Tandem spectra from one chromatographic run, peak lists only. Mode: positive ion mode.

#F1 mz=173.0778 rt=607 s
```
mz:83.926 int:55
mz:126.130 int:65
mz:132.963 int:77
mz:133.924 int:38
mz:173.077 int:999
```

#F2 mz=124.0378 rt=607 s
```
mz:78.034 int:31
mz:80.048 int:27
mz:99.950 int:13
mz:121.015 int:14
mz:124.038 int:999
```

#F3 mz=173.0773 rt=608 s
```
mz:88.039 int:71
mz:130.059 int:175
mz:130.935 int:48
mz:132.108 int:74
mz:137.968 int:116
mz:146.995 int:65
mz:151.930 int:143
mz:156.978 int:155
mz:173.077 int:999
```

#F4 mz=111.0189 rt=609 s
```
mz:77.998 int:354
mz:78.999 int:565
mz:88.003 int:999
mz:92.999 int:159
mz:97.008 int:613
mz:98.004 int:318
mz:100.013 int:295
mz:106.014 int:430
mz:109.028 int:318
mz:111.022 int:235
```

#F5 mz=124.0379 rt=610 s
```
mz:78.035 int:21
mz:80.048 int:14
mz:90.944 int:20
mz:115.964 int:19
mz:124.038 int:999
```

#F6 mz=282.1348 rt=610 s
```
mz:166.125 int:220
mz:215.104 int:354
mz:216.108 int:174
mz:219.091 int:135
mz:222.110 int:241
mz:227.869 int:135
mz:229.115 int:234
mz:252.125 int:999
mz:264.126 int:496
mz:282.136 int:677
```

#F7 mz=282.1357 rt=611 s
```
mz:196.102 int:112
mz:206.079 int:84
mz:226.096 int:95
mz:233.111 int:110
mz:243.117 int:133
mz:252.124 int:999
mz:253.128 int:92
mz:259.133 int:90
mz:264.126 int:234
mz:282.134 int:488
```

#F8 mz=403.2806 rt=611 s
```
mz:184.073 int:100
mz:219.088 int:56
mz:238.259 int:50
mz:298.248 int:81
mz:371.245 int:46
mz:373.271 int:55
mz:389.254 int:71
mz:401.284 int:65
mz:401.343 int:64
mz:403.280 int:999
```

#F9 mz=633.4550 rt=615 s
```
mz:95.089 int:32
mz:154.942 int:46
mz:184.077 int:62
mz:207.994 int:39
mz:347.858 int:44
mz:468.266 int:31
mz:625.420 int:42
mz:631.459 int:32
mz:631.547 int:31
mz:633.458 int:999
```

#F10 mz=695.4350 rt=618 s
```
mz:168.104 int:38
mz:184.073 int:251
mz:191.123 int:39
mz:222.033 int:45
mz:366.938 int:41
mz:367.196 int:999
mz:368.200 int:304
mz:371.199 int:55
mz:380.276 int:38
mz:692.478 int:49
```

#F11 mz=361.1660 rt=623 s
```
mz:131.000 int:346
mz:157.018 int:241
mz:181.022 int:224
mz:185.015 int:203
mz:223.026 int:304
mz:229.033 int:569
mz:235.069 int:206
mz:265.051 int:213
mz:359.159 int:245
mz:361.166 int:999
```

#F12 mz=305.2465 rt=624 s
```
mz:95.085 int:205
mz:119.083 int:184
mz:133.102 int:154
mz:135.114 int:148
mz:149.131 int:139
mz:163.146 int:142
mz:165.090 int:139
mz:287.233 int:196
mz:303.140 int:127
mz:305.243 int:999
```

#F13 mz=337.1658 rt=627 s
```
mz:152.995 int:128
mz:159.011 int:122
mz:169.017 int:147
mz:170.991 int:186
mz:185.008 int:153
mz:198.982 int:130
mz:225.040 int:136
mz:239.056 int:175
mz:335.166 int:155
mz:337.167 int:999
```

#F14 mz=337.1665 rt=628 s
```
mz:174.988 int:121
mz:185.008 int:135
mz:189.001 int:150
mz:191.035 int:111
mz:199.001 int:202
mz:201.001 int:160
mz:211.028 int:108
mz:239.057 int:160
mz:265.096 int:118
mz:337.164 int:999
```

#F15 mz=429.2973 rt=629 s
```
mz:131.017 int:78
mz:166.084 int:80
mz:231.104 int:55
mz:324.289 int:80
mz:358.859 int:60
mz:383.221 int:58
mz:425.791 int:57
mz:427.252 int:84
mz:427.304 int:332
mz:429.297 int:999
```

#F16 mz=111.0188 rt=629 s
```
mz:78.999 int:769
mz:83.999 int:175
mz:88.003 int:874
mz:89.000 int:435
mz:93.001 int:220
mz:97.008 int:999
mz:98.001 int:180
mz:100.013 int:539
mz:101.006 int:175
mz:109.018 int:315
```

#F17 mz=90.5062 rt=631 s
```
mz:87.002 int:169
mz:88.003 int:999
```

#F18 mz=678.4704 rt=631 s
```
mz:79.053 int:21
mz:124.999 int:77
mz:184.072 int:999
mz:185.080 int:52
mz:229.106 int:23
mz:500.156 int:21
mz:536.390 int:22
mz:664.647 int:29
mz:676.932 int:21
mz:678.471 int:604
```

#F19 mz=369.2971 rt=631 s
```
mz:105.071 int:49
mz:205.085 int:44
mz:229.052 int:55
mz:235.106 int:49
mz:250.083 int:45
mz:311.289 int:52
mz:355.265 int:49
mz:367.205 int:52
mz:367.342 int:49
mz:369.299 int:999
```

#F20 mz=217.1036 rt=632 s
```
mz:80.944 int:72
mz:95.083 int:49
mz:132.958 int:62
mz:133.927 int:101
mz:137.129 int:64
mz:151.939 int:59
mz:156.983 int:59
mz:193.990 int:67
mz:196.094 int:84
mz:217.105 int:999
```

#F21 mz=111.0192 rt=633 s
```
mz:78.998 int:565
mz:84.995 int:115
mz:88.006 int:410
mz:88.046 int:125
mz:88.998 int:112
mz:91.008 int:91
mz:97.009 int:999
mz:99.011 int:105
mz:100.013 int:572
mz:109.016 int:71
```

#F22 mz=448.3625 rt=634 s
```
mz:167.044 int:106
mz:171.134 int:148
mz:223.078 int:95
mz:305.093 int:98
mz:357.116 int:83
mz:387.189 int:86
mz:403.298 int:142
mz:425.898 int:89
mz:446.462 int:95
mz:448.363 int:999
```

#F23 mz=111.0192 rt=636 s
```
mz:78.998 int:480
mz:88.003 int:916
mz:89.003 int:307
mz:97.009 int:999
mz:97.995 int:141
mz:100.012 int:238
mz:100.057 int:94
mz:101.008 int:58
mz:106.015 int:270
```

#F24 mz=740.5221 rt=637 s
```
mz:124.999 int:145
mz:184.073 int:581
mz:203.178 int:103
mz:313.275 int:376
mz:497.986 int:95
mz:599.507 int:999
mz:600.508 int:499
mz:601.506 int:93
mz:603.538 int:108
mz:740.526 int:714
```

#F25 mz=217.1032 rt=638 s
```
mz:115.962 int:60
mz:134.930 int:78
mz:135.002 int:128
mz:151.943 int:54
mz:174.952 int:66
mz:191.083 int:48
mz:191.922 int:69
mz:192.977 int:51
mz:217.102 int:999
```

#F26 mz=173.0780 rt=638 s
```
mz:132.885 int:60
mz:137.958 int:49
mz:141.987 int:82
mz:147.077 int:95
mz:150.018 int:57
mz:150.951 int:101
mz:165.965 int:54
mz:173.078 int:999
```

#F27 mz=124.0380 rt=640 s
```
mz:78.033 int:24
mz:80.036 int:19
mz:80.052 int:47
mz:96.045 int:32
mz:108.959 int:25
mz:109.868 int:23
mz:113.963 int:18
mz:115.955 int:22
mz:116.970 int:29
mz:124.038 int:999
```

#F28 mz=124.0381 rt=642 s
```
mz:80.051 int:34
mz:96.012 int:34
mz:111.942 int:16
mz:124.038 int:999
```

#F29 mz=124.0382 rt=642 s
```
mz:80.051 int:18
mz:113.961 int:17
mz:115.965 int:30
mz:124.038 int:999
```

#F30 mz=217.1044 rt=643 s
```
mz:90.972 int:32
mz:133.928 int:170
mz:133.963 int:80
mz:135.926 int:107
mz:165.042 int:56
mz:166.052 int:29
mz:175.106 int:59
mz:177.951 int:61
mz:209.978 int:53
mz:217.103 int:999
```

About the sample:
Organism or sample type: Mus musculus
MS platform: maXis
Health: autism spectrum disorder model
Title: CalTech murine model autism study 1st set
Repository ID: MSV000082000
